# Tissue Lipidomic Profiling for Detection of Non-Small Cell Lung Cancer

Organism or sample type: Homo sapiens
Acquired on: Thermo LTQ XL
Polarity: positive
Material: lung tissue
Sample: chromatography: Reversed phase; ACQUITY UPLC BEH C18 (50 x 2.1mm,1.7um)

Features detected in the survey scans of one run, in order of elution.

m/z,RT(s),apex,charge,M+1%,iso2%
773.5175,296,3.3e7,1,44,14
838.5438,296,1.0e7,-,-,-
780.5392,297,3.5e8,1,53,-
339.2832,297,1.1e8,1,24,-
337.2675,297,9.3e7,1,25,3
790.5446,297,5.3e7,1,48,20
809.5646,297,2.3e7,-,-,-
840.5585,297,2.2e7,1,38,-
766.5240,297,2.1e7,1,45,-
387.2820,297,1.5e7,1,29,-
750.5287,297,1.1e7,1,56,26
755.5058,297,1.1e7,-,-,-
363.2825,297,9.8e6,-,-,-
313.2680,297,9.5e6,-,-,-
747.5026,297,8.9e6,-,-,-
361.2668,297,7.8e6,-,-,-
756.5404,298,6.4e8,1,45,13
184.0700,298,5.1e7,1,9,-
795.4995,298,3.7e7,1,45,19
369.3447,298,3.4e7,1,33,-
599.4922,298,3.3e7,1,45,14
842.5740,298,2.1e7,1,63,21
738.4925,298,2.0e7,1,48,26
876.5432,298,1.8e7,1,57,-
784.5332,298,1.3e7,-,-,-
845.5138,298,1.1e7,1,44,-
788.5054,298,1.1e7,-,-,-
816.5586,298,1.1e7,-,-,-
748.5092,298,6.9e6,-,-,-
625.5072,299,1.9e7,1,40,-
727.5622,299,8.2e6,1,68,-
859.5175,299,8.1e6,1,62,-
784.4988,299,7.9e6,-,-,-
812.5280,299,6.3e6,-,-,-
903.5621,299,6.1e6,-,-,-
689.5463,301,5.3e8,1,42,10
523.4625,301,9.4e6,-,-,-
124.9974,301,8.2e6,-,-,-
823.5317,301,7.5e6,-,-,-
692.5096,302,4.9e7,1,39,14
